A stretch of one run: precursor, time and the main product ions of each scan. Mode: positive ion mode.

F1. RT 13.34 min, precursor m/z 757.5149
strong (>30%): 757.5123
medium (5-30%): 563.3720 505.3319 389.2474 331.2040 175.1317 157.1090
weak (<5%): 755.4467 738.4989 737.5064 679.4454 621.4230 608.3997 564.3698 449.2941 447.2863 390.2514 359.2103 332.2043 273.1891 233.1706 186.1220

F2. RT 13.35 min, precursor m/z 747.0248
strong (>30%): 737.5058 680.4636 621.4099 563.3746 505.3342 447.2869 389.2493 371.2399 331.2069 313.1949 175.1316 157.1185 117.0896 115.0740
medium (5-30%): 679.4581 622.4102 506.3347 503.3091 255.1564 233.1712 186.1207 157.1107

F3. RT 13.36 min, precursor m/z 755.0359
strong (>30%): 737.5008 679.4537 621.4118 563.3740 505.3326 447.2868 390.2502 389.2475 331.2067 233.1716 215.1428 186.1214 175.1323
medium (5-30%): 622.4197 564.3703 561.3568 506.3360 448.2865 313.1941 273.1786 157.1028 117.0897

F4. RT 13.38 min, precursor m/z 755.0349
strong (>30%): 737.4968 679.4631 622.4106 621.4159 563.3699 505.3305 448.2975 447.2902 390.2489 389.2485 233.1729 215.1399 186.1213 175.1305 157.1205 157.1002 117.0905
medium (5-30%): 680.4575 506.3328 313.1950 291.2137 115.0752

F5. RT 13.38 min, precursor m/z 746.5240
strong (>30%): 737.4940 679.4522 621.4149 563.3717 506.3335 505.3303 447.2858 389.2480 331.2043 233.1718 186.1211 175.1300 157.1193 157.1022 117.0901
medium (5-30%): 680.4504 622.4180 564.3722 561.3442 448.2909 445.2759 313.1938

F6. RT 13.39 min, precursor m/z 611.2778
strong (>30%): 312.1340 311.1340
medium (5-30%): 609.3369 576.4657 438.7765 389.2610 356.1407 324.1374 323.1336 313.1885 313.1578 311.2908 311.1875 310.7660 284.2648 279.1849 279.1432 266.1249 236.9947 228.1466 224.2393 157.1231

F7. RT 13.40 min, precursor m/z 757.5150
strong (>30%): 757.5129
medium (5-30%): 621.4129 447.2898 389.2466
weak (<5%): 737.4902 679.4510 622.4127 564.3750 563.3724 506.3316 505.3311 448.2925 390.2531 331.2046 313.1939 215.1442 186.1206 175.1299 157.1193 157.1027 117.0908 115.0752

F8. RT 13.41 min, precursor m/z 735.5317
strong (>30%): 233.1717 175.1319 166.1259 157.1209 137.1034 117.0900 115.0736 108.0841
medium (5-30%): 679.1413 635.1747 635.1606 595.1620 595.1443 483.3406 425.3116 367.2683 309.2245 291.2159 159.1335 158.1246 146.1098 99.0809

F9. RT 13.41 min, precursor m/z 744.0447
strong (>30%): 737.4955 679.4559 621.4140 563.3746 505.3292 448.2921 447.2889 429.2762 389.2485 331.2052 233.1726 186.1229 175.1309 157.1212 157.1023 117.0902
medium (5-30%): 738.4965 564.3748 506.3336 371.2376 313.1953 291.2172

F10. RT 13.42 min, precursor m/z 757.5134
strong (>30%): 757.5128
medium (5-30%): 447.2881 389.2479
weak (<5%): 737.4958 680.4620 679.4501 622.4165 621.4123 564.3696 563.3754 506.3293 505.3319 448.2914 390.2516 331.2085 313.1963 233.1734 215.1430 186.1210 175.1313 157.1026 117.0897

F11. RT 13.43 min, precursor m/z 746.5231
strong (>30%): 737.4968 679.4521 621.4143 564.3706 563.3738 505.3315 447.2891 389.2453 331.2065 233.1727 186.1214 175.1307 157.1201 157.1020 117.0903
medium (5-30%): 680.4595 506.3331 445.2734 387.2302 371.2365 313.1956 115.0748

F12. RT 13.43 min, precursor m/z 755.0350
strong (>30%): 737.4988 679.4554 621.4108 563.3714 506.3333 505.3303 448.2927 447.2892 389.2491 331.2071 313.1968 233.1714 186.1217 175.1310 157.1017 117.0897
medium (5-30%): 680.4577 564.3738 503.3133 291.2141 273.1844 215.1429

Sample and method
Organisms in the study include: Homo sapiens, Rattus norvegicus
Instrument: maXis
Preparation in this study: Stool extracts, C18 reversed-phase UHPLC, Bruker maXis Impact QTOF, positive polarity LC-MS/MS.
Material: stool
Method: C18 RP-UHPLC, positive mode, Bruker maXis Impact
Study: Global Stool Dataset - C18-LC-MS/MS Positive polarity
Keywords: Stool
